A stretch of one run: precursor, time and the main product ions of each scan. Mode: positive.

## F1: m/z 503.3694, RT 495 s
503.3664 100
250.1859 36
277.2191 28
111.0057 25
289.1901 19
340.2784 19
182.0826 19
483.3537 19
227.1023 18
249.1614 17
261.1128 17
179.1180 16
277.1460 16
211.1363 16

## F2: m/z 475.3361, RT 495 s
303.2266 100
475.3365 32
331.2654 27
304.2275 18
195.0998 16
473.3291 12
304.1903 10
360.3234 10
360.2138 9
361.2479 9
95.0840 8
303.1586 7
232.1109 7
284.2650 7

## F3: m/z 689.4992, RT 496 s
689.4948 100
687.4730 32
410.2612 13
409.2644 11
687.5406 11
687.3989 10
393.2449 9
337.1002 9
408.2230 9
393.2631 8
379.3446 7
669.4697 7
686.4406 7
377.3078 7

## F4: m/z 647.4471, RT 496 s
647.4395 100
645.4807 68
291.1956 49
293.2163 39
351.2162 37
292.1997 24
644.4720 23
339.2879 22
352.2165 20
335.1664 20
645.3752 18
632.4941 18
631.4731 17
631.4991 15

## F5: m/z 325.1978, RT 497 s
325.1967 100
149.1343 13
248.1805 12
125.0514 10
171.1014 7
151.1447 7
153.1324 7
267.2305 7
308.1790 6
285.2768 6
269.0328 6
251.2041 5
309.2436 5
270.2853 4

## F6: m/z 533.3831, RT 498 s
533.3816 100
531.4103 8
515.4486 6
252.2021 6
531.3569 5
91.0458 4
195.1016 4
94.0669 4
339.2907 4
531.4510 4
308.2319 4
172.1401 4
334.1629 4
347.2756 4

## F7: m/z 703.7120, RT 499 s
352.3589 100
353.3593 31
701.5140 6
295.0129 6
701.4517 5
175.1338 5
233.1638 5
354.3664 4
117.0874 3
233.2845 3
195.1463 3
281.1281 3
425.1433 3
351.1823 3

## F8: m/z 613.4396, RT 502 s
613.4401 100
297.2402 32
319.2215 31
317.2080 21
279.2345 11
611.4099 8
321.2372 8
293.2111 6
318.2042 5
280.2199 5
298.2495 5
611.5071 5
593.4293 5
177.1676 4

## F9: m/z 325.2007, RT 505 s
307.2943 100
255.2196 85
186.1525 73
265.1105 73
308.2215 68
271.1431 64
323.1609 64
265.2495 61
193.1206 59
205.1275 57
131.0915 53
323.2216 49
125.1008 48
323.2942 46

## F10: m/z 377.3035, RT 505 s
377.3028 100
375.3491 13
375.2853 11
175.1479 8
308.3141 6
360.0580 6
335.1602 5
173.1377 5
313.1968 5
253.1564 4
375.2191 4
93.0715 4
260.1838 3
128.1119 3

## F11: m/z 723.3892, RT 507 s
723.3915 100
721.4127 8
611.2675 8
555.2148 7
720.5152 5
277.2232 4
521.2554 4
667.3297 4
337.1637 4
556.2068 4
667.2905 4
668.3134 3
721.5687 3
409.1529 3

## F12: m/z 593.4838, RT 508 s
297.2436 100
279.2341 66
183.1366 29
295.2350 29
277.2088 26
298.2439 20
251.2378 16
590.4845 16
280.2385 15
293.2195 14
591.4387 14
591.4073 12
261.2217 12
590.4476 11

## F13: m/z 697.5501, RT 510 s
697.5579 100
695.5154 16
695.3893 12
295.2252 9
694.5456 7
581.5242 6
679.4797 6
207.1123 5
444.2615 5
135.0832 5
255.1630 5
378.2013 5
264.2263 5
95.0891 5

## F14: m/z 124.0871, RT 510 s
124.0891 100
123.9672 5

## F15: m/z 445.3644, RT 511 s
427.3684 100
165.0901 78
428.3611 65
202.1095 54
203.1043 51
217.1257 45
218.1165 42
399.3603 38
443.3078 36
231.1359 35
163.0784 32
191.1087 30
185.1328 28
385.3019 25

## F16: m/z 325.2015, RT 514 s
325.2022 100
135.0796 11
306.2089 10
239.0691 10
256.2585 8
233.2307 7
263.1769 6
323.2524 6
285.2757 6
323.3373 5
323.2162 5
280.8450 5
303.2950 5
307.1847 5

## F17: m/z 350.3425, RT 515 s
350.3446 100
119.0859 28
151.0961 26
289.2678 19
277.2068 18
348.2464 18
236.1552 17
247.2103 16
331.2232 16
193.1258 16
322.2553 15
133.0834 14
184.1579 14
348.3232 11

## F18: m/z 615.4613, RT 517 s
615.4586 100
319.2195 16
613.4158 7
320.2326 6
335.2173 6
613.4567 5
333.1971 4
613.4974 3
295.1926 3
109.1012 3
321.2392 3
336.2192 2
318.2140 2
355.2969 2

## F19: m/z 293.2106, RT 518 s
293.2063 100
277.2112 15
151.1103 10
275.1951 10
163.1147 9
223.1272 8
149.0981 7
165.1366 7
291.1967 7
224.1428 6
81.0043 6
224.1239 5
82.0661 4
175.1071 4

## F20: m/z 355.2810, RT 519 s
355.2840 100
353.2523 29
280.2470 22
337.2440 18
177.1328 16
153.1332 16
353.2954 16
279.2352 14
281.1860 13
353.3785 13
229.0497 13
185.1058 12
257.1587 12
256.2660 12

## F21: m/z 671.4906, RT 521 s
671.4829 100
669.5056 10
319.2169 9
375.2571 8
392.2785 7
374.2234 5
377.2616 5
669.4628 4
374.2724 4
261.2153 4
320.2284 4
333.2061 4
353.1888 4
370.2714 4

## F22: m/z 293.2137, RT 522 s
277.2108 100
151.1172 65
223.1346 60
223.1108 46
123.0768 43
232.0954 39
235.1773 35
291.1791 34
215.1391 34
149.0891 30
207.1381 30
241.1974 30
133.0993 29
222.1539 27

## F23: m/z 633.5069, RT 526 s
631.4979 100
353.2722 91
339.2896 87
615.4990 85
617.5123 75
633.4982 72
337.2703 60
630.4793 46
227.2017 45
351.2657 41
617.4680 40
631.4441 39
255.2342 38
630.4128 35

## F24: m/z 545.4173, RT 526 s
545.4155 100
263.1589 13
291.1940 8
292.2029 7
308.2331 6
264.1834 6
344.2313 5
277.1817 5
337.1195 5
528.4214 5
209.0593 5
290.1919 5
213.1687 5
159.1243 5

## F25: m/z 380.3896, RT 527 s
380.3866 100
333.2167 20
237.2112 16
364.1639 15
99.1098 15
119.0750 15
308.1740 15
378.2835 15
288.2016 14
275.2616 12
283.2174 12
369.1375 12
365.3566 11
237.1412 10

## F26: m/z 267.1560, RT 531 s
267.1550 100
100.0969 17
209.1118 17
205.1947 14
205.1707 14
127.0525 14
265.2241 12
155.1113 11
231.1446 9
149.1267 8
221.8462 5

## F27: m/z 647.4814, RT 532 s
647.4793 100
645.4735 20
337.1093 13
339.2866 10
227.1990 9
631.4984 9
391.2462 7
491.3189 6
630.4165 6
393.2224 6
630.4800 5
266.1788 5
393.2641 5
337.0760 5

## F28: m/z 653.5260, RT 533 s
653.5339 100
651.5084 65
337.1087 52
339.2997 19
353.2781 17
323.2917 14
650.4974 14
267.1533 12
338.1153 12
633.4657 10
650.4482 10
635.4057 9
125.1349 9
340.2961 9

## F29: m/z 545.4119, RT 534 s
261.1566 100
264.1932 87
317.2070 82
259.1759 55
262.1505 48
319.1936 43
184.1263 40
143.1074 40
217.9972 40
193.1210 39
338.1103 39
256.2691 36
235.0965 35
275.2073 35

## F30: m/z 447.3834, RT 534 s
447.3843 100
445.2077 47
189.1272 24
95.0848 17
165.1160 16
393.2846 15
181.0608 15
445.3613 15
335.1745 15
121.0622 14
258.9983 14
253.1181 13
259.0362 13
187.1546 13

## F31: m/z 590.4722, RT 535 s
590.4739 100
192.1399 27
308.2246 27
290.2073 22
139.1140 15
210.1528 14
208.1354 12
220.1369 11
99.0828 10
293.2147 9
173.1126 9
333.1982 8
291.2164 6
309.2091 5

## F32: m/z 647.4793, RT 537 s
645.4659 100
323.2955 54
368.2764 40
367.2402 37
644.4511 32
323.2664 30
155.1081 29
323.1855 26
333.1722 22
291.1796 22
366.1557 21
293.2071 21
353.2762 20
193.0500 20

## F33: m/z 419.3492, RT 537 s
419.3438 100
236.1956 22
192.1356 21
237.2281 20
109.0602 19
167.1759 15
417.1581 12
417.4051 12
383.3177 12
379.3201 8
219.8268 6
231.7664 6

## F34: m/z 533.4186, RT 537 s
533.4116 100
531.4093 26
531.3718 18
107.0830 16
183.1358 15
277.2286 14
291.1781 13
441.3675 13
418.3641 12
369.2215 11
183.1014 11
95.0840 11
442.3679 11
233.2191 10

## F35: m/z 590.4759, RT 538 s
211.1353 100
590.4832 51
333.2073 35
290.2133 35
308.2155 34
588.4648 25
326.2355 20
587.4214 18
295.2108 17
193.1227 17
293.1938 15
208.1336 14
307.2007 14
294.2401 13

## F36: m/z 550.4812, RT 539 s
547.4321 100
548.4265 69
175.1340 38
319.2276 37
151.1103 34
277.2049 28
299.2519 27
548.3847 26
161.1296 23
268.2225 22
173.0990 20
295.2190 19
97.0829 19
269.2047 19

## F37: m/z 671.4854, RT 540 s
671.4835 100
339.2925 14
279.2348 10
635.5118 10
669.4588 9
371.2480 9
338.2981 9
149.0566 8
287.1254 7
255.0696 7
345.2253 7
174.1175 6
195.1800 6
232.1364 6

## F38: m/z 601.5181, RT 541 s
599.4695 100
599.4373 86
365.1234 60
173.1441 48
362.1985 47
234.2057 47
337.0948 47
322.2452 44
227.2062 44
213.1765 42
231.1324 42
349.1805 42
587.5121 41
149.0924 40

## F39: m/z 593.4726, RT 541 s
590.4755 100
591.4655 59
293.2094 44
593.4699 42
290.2053 28
308.2320 25
311.2187 16
275.1947 15
312.2224 12
297.2791 12
590.3737 10
291.2146 10
190.1183 10
234.1503 9

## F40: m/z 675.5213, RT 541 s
675.5167 100
673.5043 49
673.4563 39
672.4903 23
365.1340 22
337.1064 15
673.5577 12
393.2586 10
672.3755 9
365.0971 9
337.2714 8
638.5076 8
294.1955 8
233.0762 8

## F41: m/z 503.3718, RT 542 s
359.2892 100
360.3041 26
222.1502 10
248.1934 10
331.2610 10
501.4024 9
360.2517 9
167.0732 8
363.2789 7
177.0871 7
181.0994 7
359.1636 6
284.2683 6
301.1638 6

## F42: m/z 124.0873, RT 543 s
124.0879 100
124.0480 11
123.9446 3
123.9639 3
124.1167 3
123.0877 2
123.1022 2
123.9972 1

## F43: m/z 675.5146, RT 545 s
673.5038 100
365.1375 89
672.4906 62
337.0967 41
673.3895 25
346.2697 24
658.5215 22
376.2813 20
281.2477 20
365.0793 20
311.2250 20
277.2091 19
346.2132 19
395.2748 19

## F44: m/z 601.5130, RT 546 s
599.4605 100
317.1667 74
319.2219 51
227.2021 41
255.2334 25
167.1409 23
320.2290 23
163.0745 22
321.2384 18
290.2150 18
175.1185 17
290.2979 17
365.1389 17
415.3486 17

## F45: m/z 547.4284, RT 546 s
547.4337 100
269.2190 19
317.2187 17
95.0843 16
265.2274 15
305.2104 13
317.2620 12
251.1934 12
291.1993 12
293.2141 12
251.2457 11
259.1804 11
545.3876 11
123.1222 10

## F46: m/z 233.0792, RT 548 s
233.0765 100
93.0629 7
167.4980 5

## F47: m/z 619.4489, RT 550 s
619.4502 100
337.2774 59
321.2811 46
617.5137 32
617.4333 32
616.4892 20
264.2434 19
279.2243 19
393.9731 17
207.1375 16
267.1538 16
335.2139 15
335.1887 15
505.4161 15

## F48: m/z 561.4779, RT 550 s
279.2287 100
561.4801 97
275.1509 58
269.1843 57
559.4341 49
352.2563 43
282.2105 41
97.1007 39
155.1092 35
175.1382 35
277.2340 35
280.2624 32
296.2599 32
332.2490 32

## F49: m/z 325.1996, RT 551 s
325.1998 100
212.9943 12
270.1347 8
323.1486 7
127.0232 4

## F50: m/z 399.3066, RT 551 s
399.3084 100
105.0719 17
397.3440 15
259.2049 14
229.1422 13
226.2293 13
161.0962 10
382.2749 9
175.0341 5
331.8345 5
161.1865 4

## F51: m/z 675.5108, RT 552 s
675.5146 100
673.4970 59
365.1279 31
393.2638 25
337.0964 23
391.2404 22
393.1976 14
394.2850 11
280.2025 9
318.1829 9
282.1472 8
249.1437 8
339.2990 8
392.2474 8

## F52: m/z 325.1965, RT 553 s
325.1980 100
212.0804 12
109.0823 9
291.1164 8
246.1387 8
239.8062 8
206.1115 7
228.1538 7
267.1261 6
293.1055 5

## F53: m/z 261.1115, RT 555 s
261.1141 100
177.1963 6
178.1214 3

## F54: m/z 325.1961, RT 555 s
269.1365 100
151.1154 82
242.1132 58
219.8074 26
153.9647 25
243.1656 25
138.1322 18

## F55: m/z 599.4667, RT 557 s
599.4593 100
297.2456 21
318.2296 17
597.4482 14
317.2230 12
270.2182 10
280.2415 10
97.1034 9
284.1537 9
319.2209 9
597.4879 9
283.1581 9
311.2686 8
266.2239 8

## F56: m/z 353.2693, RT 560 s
353.2643 100
181.1560 72
279.2357 72
170.1642 57
297.2284 51
95.0867 40
233.2086 40
275.1957 36
153.1321 34
351.2079 29
212.9591 28
324.3567 28
351.1236 26
277.2127 16

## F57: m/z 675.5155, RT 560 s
675.5146 100
393.2665 24
365.1429 20
673.4929 14
673.5634 6
337.0849 6
394.2635 6
337.1114 5
173.0800 4
397.2791 3
261.2010 3
377.2519 3
396.3199 3
229.2022 3

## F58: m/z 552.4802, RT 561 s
296.2564 100
279.2330 22
189.1158 21
297.2506 15
549.4333 13
97.1064 13
278.2576 10
239.2405 9
173.1138 9
277.2065 9
111.1166 8
219.2094 8
299.0461 8
95.0787 8

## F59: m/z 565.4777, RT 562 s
565.4858 100
563.5070 15
563.4415 11
310.3190 10
562.4982 7
193.1719 6
121.1024 6
189.1312 6
177.1497 6
173.1294 6
142.1289 5
265.2721 5
130.0623 5
263.2198 5

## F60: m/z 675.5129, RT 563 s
675.5160 100
365.1410 16
393.2594 15
673.4744 9
337.1031 8
559.3817 6
673.5338 5
393.2069 5
333.1829 5
394.2206 4
560.4084 4
280.1577 4
365.0858 3
283.2626 3

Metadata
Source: Homo sapiens
Instrument: maXis
Clinical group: deceased
Extract: 80% methanol
Treatment: decomposition of donor body outdoors
Method: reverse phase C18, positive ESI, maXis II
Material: skin swab
Title: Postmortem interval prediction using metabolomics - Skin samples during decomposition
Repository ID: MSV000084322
